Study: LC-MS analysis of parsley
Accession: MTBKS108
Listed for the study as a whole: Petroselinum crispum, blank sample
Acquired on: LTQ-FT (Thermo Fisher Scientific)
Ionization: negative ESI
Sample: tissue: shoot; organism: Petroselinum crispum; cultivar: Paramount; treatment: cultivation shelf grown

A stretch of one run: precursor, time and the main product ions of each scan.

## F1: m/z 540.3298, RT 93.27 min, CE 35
480.3495 / 100

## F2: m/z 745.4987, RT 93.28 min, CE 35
727.2427 / 3; 701.2794 / 5; 699.1727 / 15; 681.1324 / 24; 641.7886 / 3; 585.5108 / 2; 567.7620 / 2; 512.9863 / 2; 507.3016 / 12; 489.4117 / 12; 483.2562 / 8; 481.5051 / 3; 479.1072 / 2; 465.3825 / 16; 415.3369 / 26; 391.3021 / 8; 279.2861 / 100; 254.7844 / 5

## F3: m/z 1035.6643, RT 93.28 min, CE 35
981.9948 / 100; 952.6837 / 51

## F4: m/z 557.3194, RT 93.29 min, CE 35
536.7621 / 9; 529.5637 / 5; 513.2023 / 89; 494.6013 / 6; 489.3709 / 11; 480.5034 / 100; 477.3448 / 7; 476.1968 / 10; 468.4648 / 6; 443.4058 / 4; 441.3270 / 10; 429.1500 / 5; 423.2509 / 4; 385.3199 / 6; 344.9499 / 4; 314.9628 / 7; 300.1702 / 7; 267.0515 / 8

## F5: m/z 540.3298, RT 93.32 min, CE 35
480.3704 / 100

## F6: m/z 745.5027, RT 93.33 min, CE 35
728.6680 / 9; 727.7122 / 8; 682.0837 / 9; 600.4196 / 9; 531.2798 / 6; 508.5362 / 15; 507.3102 / 25; 490.4650 / 17; 489.5181 / 18; 484.0617 / 8; 483.2308 / 10; 465.3038 / 7; 416.4513 / 25; 415.4641 / 22; 391.3738 / 32; 313.2531 / 5; 255.2611 / 100; 252.3129 / 4

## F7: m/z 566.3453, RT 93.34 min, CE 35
548.8348 / 2; 527.9244 / 1; 522.4625 / 3; 520.3878 / 2; 506.3544 / 100; 504.3320 / 2; 503.7163 / 1; 480.1175 / 2; 478.4228 / 1; 408.4793 / 1

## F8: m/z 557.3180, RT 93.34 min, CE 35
539.4275 / 7; 538.4877 / 10; 519.2100 / 6; 513.2883 / 100; 507.3600 / 6; 505.3655 / 3; 482.5195 / 4; 480.4164 / 73; 471.1357 / 9; 427.1992 / 9; 358.3704 / 2; 305.3792 / 5; 285.2418 / 6; 255.2633 / 2; 203.2113 / 3

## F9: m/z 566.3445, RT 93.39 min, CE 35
548.7770 / 3; 547.8100 / 2; 534.3267 / 2; 506.4366 / 100; 494.5408 / 3; 391.3381 / 1; 312.0765 / 1; 217.0839 / 2

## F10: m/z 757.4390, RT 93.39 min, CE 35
739.5067 / 60; 721.2506 / 32; 710.5916 / 18; 679.2917 / 100; 673.6363 / 25; 643.5483 / 11; 617.2193 / 18; 595.3762 / 15; 581.7108 / 9; 545.3246 / 17; 521.2576 / 64; 519.4324 / 14; 491.3434 / 7; 481.7378 / 7; 447.3356 / 10; 427.6604 / 11; 311.1911 / 23; 255.3034 / 17

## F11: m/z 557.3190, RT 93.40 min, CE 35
539.6115 / 23; 538.3456 / 7; 513.1669 / 100; 511.3403 / 13; 498.5670 / 10; 495.4453 / 9; 493.3433 / 8; 489.2928 / 10; 480.3992 / 92; 457.7246 / 6; 455.3705 / 8; 391.2211 / 12; 389.4589 / 13; 381.3015 / 5; 356.8979 / 8; 285.2273 / 16; 278.9030 / 9; 168.0245 / 18

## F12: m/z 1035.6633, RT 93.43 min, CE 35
1003.2190 / 59; 925.9491 / 26; 849.3865 / 43; 835.6584 / 25; 779.0840 / 100; 704.7471 / 11; 669.3911 / 29; 644.2062 / 97

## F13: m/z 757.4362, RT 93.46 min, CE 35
739.3055 / 68; 721.5493 / 7; 713.6182 / 14; 710.6038 / 5; 702.0075 / 40; 679.3008 / 100; 673.5229 / 38; 667.6312 / 12; 625.4134 / 9; 587.3978 / 9; 577.3785 / 5; 523.4788 / 8; 501.4042 / 21; 500.6984 / 15; 447.3510 / 8; 429.0867 / 18; 427.0862 / 7; 281.3195 / 10

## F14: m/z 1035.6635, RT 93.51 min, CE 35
1017.1340 / 33; 989.1045 / 100; 907.8137 / 37; 853.4706 / 54; 847.4814 / 20; 703.8098 / 16; 611.2867 / 11; 450.4420 / 31

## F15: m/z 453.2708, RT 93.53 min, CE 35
435.0877 / 4; 407.4260 / 100

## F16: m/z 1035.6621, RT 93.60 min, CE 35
1005.5172 / 29; 989.9460 / 20; 970.8396 / 12; 967.6731 / 43; 931.0896 / 13; 906.8655 / 58; 787.3988 / 100

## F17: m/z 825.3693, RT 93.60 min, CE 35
806.5860 / 1; 788.6721 / 1; 764.4151 / 6; 760.7983 / 1; 693.4476 / 38; 675.3932 / 7; 564.0865 / 1; 563.1974 / 33; 546.5258 / 1; 545.2629 / 12; 494.1454 / 1; 443.1307 / 6; 431.2228 / 4; 413.2098 / 1; 401.1478 / 2; 311.1426 / 3; 269.0394 / 100; 267.8384 / 2

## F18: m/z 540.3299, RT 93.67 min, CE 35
480.3372 / 100

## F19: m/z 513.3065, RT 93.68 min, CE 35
497.4382 / 15; 495.4970 / 100; 479.5396 / 32; 469.2527 / 55; 467.4717 / 97; 457.3925 / 9; 445.3286 / 7; 417.3879 / 13; 412.6881 / 10; 349.0678 / 15; 341.1978 / 4; 325.3558 / 11; 313.2480 / 7; 299.3286 / 28; 277.1111 / 15; 269.1439 / 17; 162.9233 / 27

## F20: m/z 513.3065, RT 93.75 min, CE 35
495.5820 / 42; 494.4193 / 21; 491.4308 / 20; 483.3313 / 5; 482.4948 / 20; 469.2697 / 100; 467.4539 / 73; 442.2806 / 25; 389.8182 / 20; 349.2594 / 51; 331.3790 / 9; 277.2073 / 70; 264.9409 / 8; 245.0599 / 10; 241.2972 / 10; 229.2160 / 5; 162.8199 / 6

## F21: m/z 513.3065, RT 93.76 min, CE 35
508.0661 / 7; 499.3367 / 9; 496.2557 / 90; 477.5236 / 9; 470.0688 / 15; 469.2622 / 13; 468.3449 / 100; 454.2553 / 4; 424.2495 / 6; 416.3679 / 13; 392.4756 / 3; 388.1376 / 13; 338.8826 / 11; 277.8831 / 5; 275.2103 / 4; 257.9419 / 62; 214.0021 / 18

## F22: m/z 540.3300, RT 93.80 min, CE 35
480.3951 / 100

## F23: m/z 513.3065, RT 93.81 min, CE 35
498.2907 / 33; 495.6594 / 100; 494.9271 / 53; 477.2634 / 28; 470.1393 / 10; 469.3093 / 58; 467.2982 / 87; 426.5056 / 45; 416.3536 / 11; 413.2957 / 22; 379.1113 / 11; 367.1324 / 16; 295.0594 / 9; 256.9959 / 31; 189.0490 / 7

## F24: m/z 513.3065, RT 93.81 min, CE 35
496.4147 / 14; 495.5544 / 40; 472.4703 / 5; 470.2899 / 7; 468.2382 / 100; 451.9214 / 13; 416.4760 / 7; 401.4749 / 10; 348.9865 / 6; 311.3792 / 6; 277.3212 / 15; 272.1603 / 5; 263.9596 / 19; 257.9811 / 27; 253.7827 / 4; 212.1152 / 5; 210.0653 / 6; 163.2022 / 9

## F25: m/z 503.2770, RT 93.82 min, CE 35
488.0533 / 9; 486.7244 / 8; 485.4687 / 100; 484.8264 / 39; 483.7763 / 10; 476.1419 / 13; 474.4509 / 7; 461.5600 / 10; 459.5116 / 9; 458.8559 / 22; 457.4119 / 20; 443.1427 / 17; 441.6550 / 4; 411.3728 / 11; 391.2430 / 8; 342.8692 / 20; 341.3336 / 7; 207.2103 / 8

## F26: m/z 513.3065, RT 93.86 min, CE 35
500.3035 / 5; 499.5374 / 13; 496.9243 / 24; 496.1588 / 56; 468.2449 / 100; 466.2870 / 5; 459.6531 / 5; 430.0970 / 7; 413.9813 / 6; 388.2581 / 13; 374.7030 / 12; 354.2257 / 7; 347.0570 / 4; 278.2681 / 29; 277.2552 / 20; 276.1448 / 6; 258.0445 / 36; 255.1901 / 12

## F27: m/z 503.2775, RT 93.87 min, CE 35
501.4182 / 6; 487.1932 / 6; 485.7524 / 11; 484.9508 / 63; 472.2537 / 4; 459.4204 / 7; 457.1355 / 100; 449.0656 / 11; 440.4516 / 9; 429.9099 / 21; 395.2141 / 8; 388.2909 / 14; 364.0830 / 6; 325.7118 / 5; 289.2168 / 8; 251.0045 / 5; 249.2291 / 20; 243.0234 / 24

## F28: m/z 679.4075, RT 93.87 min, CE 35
660.9794 / 10; 651.5510 / 6; 635.3644 / 68; 633.2641 / 18; 619.4271 / 5; 615.1666 / 21; 557.3997 / 11; 539.6439 / 9; 484.9078 / 6; 477.3561 / 4; 471.3991 / 5; 451.2005 / 9; 447.2374 / 60; 445.4060 / 5; 429.3011 / 63; 253.1237 / 11; 249.1641 / 83; 211.0958 / 100

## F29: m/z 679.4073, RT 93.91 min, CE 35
663.5089 / 3; 661.4642 / 5; 635.2794 / 24; 633.3580 / 23; 625.7203 / 2; 615.2620 / 19; 597.3575 / 3; 575.1586 / 5; 557.2272 / 10; 485.0506 / 12; 447.2773 / 55; 429.2802 / 67; 403.4869 / 3; 375.3270 / 3; 253.2342 / 17; 249.2808 / 76; 234.9355 / 7; 211.2083 / 100

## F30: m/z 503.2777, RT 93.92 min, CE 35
485.3332 / 73; 484.3235 / 73; 475.7127 / 40; 474.2843 / 37; 473.3690 / 28; 472.4010 / 44; 471.1081 / 19; 459.5114 / 60; 458.2644 / 44; 457.2514 / 34; 447.1849 / 49; 443.3832 / 50; 411.1869 / 100; 383.1720 / 41; 357.2367 / 26; 339.1534 / 28; 225.2233 / 19; 205.0080 / 26

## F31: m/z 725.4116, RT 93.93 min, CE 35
707.3297 / 16; 681.3851 / 47; 679.3293 / 100; 664.7056 / 29; 657.3752 / 14; 653.1536 / 9; 651.8223 / 32; 646.9954 / 12; 640.3507 / 10; 587.6562 / 15; 576.5766 / 22; 565.1294 / 15; 538.9697 / 10; 514.8828 / 12; 512.9941 / 12; 431.2149 / 16; 389.0063 / 12; 225.2023 / 15

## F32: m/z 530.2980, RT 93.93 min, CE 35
514.5561 / 9; 512.7213 / 6; 511.8757 / 7; 501.2148 / 4; 495.2294 / 3; 486.5956 / 7; 480.3411 / 100; 468.4306 / 6; 407.9687 / 10; 401.0923 / 3; 399.2888 / 2; 398.2101 / 2; 383.4523 / 2; 328.0460 / 6; 297.2262 / 3; 278.7130 / 6; 268.9939 / 4; 202.7985 / 4

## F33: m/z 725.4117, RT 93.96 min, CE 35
708.0098 / 62; 706.9354 / 33; 681.2267 / 17; 679.2287 / 87; 664.8405 / 100; 652.3382 / 31; 640.5342 / 42; 588.3143 / 13; 554.8101 / 16; 529.3509 / 15; 525.9918 / 18; 472.2772 / 13; 447.2540 / 31; 429.2943 / 22; 399.1961 / 18; 384.4515 / 13; 360.4055 / 31; 274.1564 / 17

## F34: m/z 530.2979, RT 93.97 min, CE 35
521.2193 / 4; 513.0433 / 4; 512.1611 / 3; 494.0548 / 1; 489.0698 / 1; 486.2545 / 7; 484.0672 / 4; 480.9959 / 3; 480.3854 / 100; 476.5327 / 4; 453.4884 / 4; 395.0818 / 2; 385.1880 / 11; 330.1826 / 3; 281.0213 / 3; 159.8826 / 2

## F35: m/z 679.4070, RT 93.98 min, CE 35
661.7402 / 10; 636.2724 / 23; 634.5435 / 14; 616.2206 / 15; 558.2812 / 6; 540.4813 / 7; 485.1678 / 16; 448.2845 / 38; 447.3685 / 72; 430.3227 / 35; 429.3023 / 46; 416.3926 / 18; 415.4502 / 23; 253.2698 / 7; 250.2222 / 38; 249.2456 / 91; 212.1367 / 48; 211.2263 / 100

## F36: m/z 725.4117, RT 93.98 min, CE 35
708.0502 / 36; 689.4245 / 42; 680.4307 / 41; 679.5651 / 79; 602.6513 / 34; 596.3773 / 32; 590.4295 / 46; 579.4965 / 33; 565.5129 / 63; 542.7101 / 100; 534.6108 / 29; 523.2031 / 43; 521.8950 / 52; 448.2208 / 35; 430.3739 / 43; 418.3096 / 29; 280.9060 / 35; 253.9813 / 62

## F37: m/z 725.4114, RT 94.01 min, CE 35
708.9149 / 54; 708.2432 / 24; 707.4551 / 23; 699.5254 / 47; 680.4101 / 100; 679.6219 / 79; 654.8106 / 35; 652.8116 / 37; 649.2147 / 34; 615.0825 / 28; 579.8716 / 46; 518.5884 / 49; 473.2614 / 19; 403.4454 / 42; 389.3846 / 26; 317.1527 / 25; 279.2792 / 22; 225.8168 / 25

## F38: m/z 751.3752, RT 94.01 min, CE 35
736.9213 / 4; 733.3483 / 4; 732.5734 / 5; 705.2393 / 9; 663.8054 / 3; 663.1104 / 100; 621.5068 / 14; 620.8926 / 60; 579.1232 / 60; 561.2446 / 11; 551.2089 / 7; 509.0264 / 9; 495.3588 / 6; 467.2871 / 6; 448.7364 / 6; 431.0219 / 3; 425.4049 / 6; 364.3622 / 5

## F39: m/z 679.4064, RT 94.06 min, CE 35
662.4644 / 3; 661.4788 / 7; 651.1577 / 3; 636.4559 / 11; 635.7514 / 3; 634.4471 / 6; 615.5253 / 3; 557.5480 / 3; 485.2189 / 11; 448.2571 / 19; 447.1944 / 35; 430.3728 / 17; 429.3571 / 34; 425.2759 / 3; 253.0416 / 10; 249.2404 / 91; 212.2110 / 19; 211.0993 / 100

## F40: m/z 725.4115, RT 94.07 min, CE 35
707.4941 / 31; 698.5388 / 30; 693.3112 / 19; 684.6889 / 22; 681.5251 / 17; 680.3779 / 100; 679.4305 / 92; 663.3705 / 43; 658.3770 / 76; 651.8724 / 86; 635.9323 / 41; 625.0665 / 24; 580.0795 / 22; 579.4261 / 43; 542.9572 / 19; 499.0612 / 15; 443.4984 / 14; 278.2420 / 12

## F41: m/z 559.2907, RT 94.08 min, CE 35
557.0627 / 18; 541.5801 / 67; 540.0436 / 33; 523.4349 / 90; 515.5737 / 14; 482.2048 / 5; 481.2706 / 8; 479.3879 / 47; 473.4830 / 57; 447.8146 / 21; 424.1317 / 38; 413.2685 / 19; 325.3379 / 61; 277.0731 / 100; 261.2148 / 37; 249.2334 / 25; 184.0852 / 28

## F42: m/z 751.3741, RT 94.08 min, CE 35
735.3967 / 3; 707.3618 / 4; 704.9312 / 20; 675.4852 / 4; 667.1746 / 3; 663.1081 / 100; 621.0166 / 87; 579.1405 / 48; 551.2368 / 9; 544.1217 / 3; 537.2825 / 9; 513.5167 / 4; 509.3251 / 17; 508.6730 / 4; 504.3843 / 3; 489.4762 / 3; 467.0588 / 13; 449.0660 / 3

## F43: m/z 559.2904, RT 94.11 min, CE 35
542.3885 / 100; 541.3077 / 48; 540.2520 / 7; 531.6057 / 13; 530.7723 / 11; 515.3145 / 33; 514.4065 / 25; 513.3177 / 36; 505.6033 / 19; 500.2471 / 23; 499.3423 / 10; 497.3784 / 8; 480.7446 / 13; 474.2547 / 9; 402.3646 / 10; 319.1274 / 27

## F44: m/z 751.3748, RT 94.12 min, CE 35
735.5662 / 7; 733.0126 / 3; 705.1642 / 21; 663.0917 / 100; 649.7735 / 6; 621.5891 / 20; 620.9788 / 79; 603.2723 / 6; 579.3120 / 46; 560.4186 / 6; 551.1363 / 11; 537.4066 / 10; 509.2515 / 7; 466.8709 / 18; 449.2524 / 3; 425.3506 / 5; 363.3859 / 3; 325.2077 / 3

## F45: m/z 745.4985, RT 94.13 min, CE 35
728.1065 / 2; 701.6108 / 2; 700.8738 / 2; 699.5135 / 2; 688.2437 / 2; 681.1746 / 33; 528.2160 / 2; 508.5667 / 5; 507.3463 / 15; 503.5766 / 3; 489.4567 / 6; 483.2958 / 6; 469.8248 / 3; 465.4318 / 6; 415.2997 / 18; 401.2192 / 1; 391.3295 / 7; 279.2370 / 100

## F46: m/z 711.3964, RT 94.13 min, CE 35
693.5577 / 6; 692.8275 / 11; 690.9968 / 6; 684.5845 / 8; 679.3256 / 7; 674.3576 / 5; 666.9616 / 6; 665.1832 / 55; 656.1419 / 4; 628.3751 / 6; 626.9718 / 17; 623.2240 / 7; 513.0120 / 100; 429.1933 / 6; 387.1697 / 8; 367.3082 / 5; 322.8758 / 7; 277.3442 / 67

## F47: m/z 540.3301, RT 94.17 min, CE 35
480.3792 / 100

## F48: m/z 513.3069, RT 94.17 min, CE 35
507.1965 / 6; 497.7453 / 7; 495.5323 / 96; 494.7468 / 6; 485.3340 / 12; 477.9781 / 6; 469.3276 / 21; 467.2667 / 100; 451.5348 / 8; 441.1190 / 21; 432.2997 / 9; 375.7144 / 19; 349.1541 / 18; 269.0268 / 6; 257.8809 / 12; 252.9729 / 22; 237.2627 / 10; 203.1891 / 17

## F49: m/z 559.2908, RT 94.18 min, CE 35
542.4747 / 9; 541.4443 / 100; 540.6098 / 8; 523.2353 / 10; 515.0536 / 7; 472.5709 / 25; 449.8828 / 7; 429.3791 / 4; 403.2498 / 8; 395.1524 / 3; 381.3602 / 8; 301.2453 / 23; 299.2795 / 32; 293.3414 / 16; 291.1264 / 7; 277.3304 / 26

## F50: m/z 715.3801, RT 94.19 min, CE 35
697.5917 / 6; 679.3765 / 100; 669.6957 / 2; 668.8947 / 4; 650.0289 / 2; 632.7564 / 2; 591.3945 / 1; 586.5075 / 1; 515.5095 / 1; 461.4133 / 2; 459.4485 / 1; 447.1603 / 8; 429.3065 / 3; 419.0713 / 1; 412.4007 / 2; 408.2477 / 1; 249.2998 / 12; 211.1614 / 10

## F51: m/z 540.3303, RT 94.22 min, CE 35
480.4617 / 100

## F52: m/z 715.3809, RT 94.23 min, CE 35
679.9445 / 1; 679.2526 / 100; 671.6433 / 1; 669.2043 / 5; 649.8853 / 2; 557.6838 / 2; 485.2610 / 2; 460.1539 / 1; 447.1697 / 5; 429.2256 / 3; 389.2297 / 1; 333.3304 / 1; 298.1488 / 1; 249.1806 / 3; 211.1637 / 3

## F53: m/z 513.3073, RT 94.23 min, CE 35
495.4525 / 100; 485.2461 / 5; 477.6527 / 13; 469.4195 / 6; 467.3257 / 52; 453.1722 / 4; 451.6992 / 8; 440.6982 / 8; 433.3652 / 3; 425.5188 / 7; 411.0243 / 9; 349.2010 / 24; 309.2839 / 6; 282.9315 / 5; 277.0776 / 26; 216.8916 / 3; 211.9525 / 17; 183.0540 / 9

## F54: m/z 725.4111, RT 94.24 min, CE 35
709.4545 / 100; 695.3369 / 87; 683.0320 / 97; 681.0651 / 80; 679.4593 / 27; 663.1343 / 45; 642.8882 / 35; 631.6462 / 41; 624.8603 / 35; 613.2961 / 94; 579.7141 / 67; 563.4927 / 33; 500.3297 / 51; 496.4293 / 26; 441.4006 / 31; 436.9234 / 58; 429.2764 / 25; 273.1283 / 26

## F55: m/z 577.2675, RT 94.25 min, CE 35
559.3671 / 2; 531.4623 / 2; 523.7057 / 2; 521.2742 / 2; 514.8246 / 3; 491.9153 / 7; 489.3560 / 3; 457.3928 / 2; 437.7426 / 2; 344.2358 / 2; 324.9185 / 3; 317.2795 / 6; 299.1692 / 98; 282.3254 / 2; 226.1133 / 2; 224.9772 / 100; 207.0785 / 11; 165.0059 / 7

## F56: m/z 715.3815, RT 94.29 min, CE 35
697.6732 / 4; 687.7505 / 1; 679.3045 / 100; 671.6326 / 1; 668.4193 / 2; 662.4352 / 2; 571.1673 / 1; 555.6906 / 1; 484.9776 / 1; 461.4468 / 1; 449.7185 / 3; 447.2383 / 9; 438.3715 / 1; 429.2866 / 4; 387.1497 / 2; 313.0375 / 2; 249.3070 / 3; 211.1881 / 11

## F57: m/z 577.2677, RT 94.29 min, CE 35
559.5788 / 1; 558.7100 / 2; 541.4206 / 2; 520.6682 / 2; 493.3339 / 2; 469.2755 / 4; 407.0820 / 2; 340.0306 / 2; 317.2412 / 3; 299.9785 / 2; 299.1718 / 86; 277.3194 / 7; 275.2985 / 2; 269.0215 / 4; 225.0959 / 100; 206.9962 / 4; 164.9699 / 7; 160.9059 / 2

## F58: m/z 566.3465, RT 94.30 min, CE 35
548.2607 / 2; 522.4756 / 2; 507.3616 / 1; 506.3536 / 100; 281.2759 / 1; 259.1768 / 1

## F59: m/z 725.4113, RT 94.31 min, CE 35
709.6569 / 83; 683.8155 / 40; 681.3176 / 83; 667.3946 / 35; 655.1838 / 100; 643.2379 / 91; 634.0372 / 32; 624.9877 / 27; 593.2944 / 59; 591.8399 / 43; 580.1351 / 40; 467.4298 / 32; 433.4466 / 51; 431.1771 / 30; 407.6622 / 27; 311.1959 / 57; 253.9539 / 35; 241.1326 / 39

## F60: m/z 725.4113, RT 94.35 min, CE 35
708.8132 / 5; 707.6617 / 4; 707.0615 / 3; 679.2887 / 100; 660.9949 / 2; 572.4734 / 3; 566.1852 / 4; 547.3847 / 7; 499.2430 / 7; 492.3042 / 2; 477.3950 / 4; 415.1919 / 2; 387.8923 / 2; 349.2199 / 3; 296.3419 / 2; 290.9842 / 4; 249.2314 / 4; 211.1433 / 2
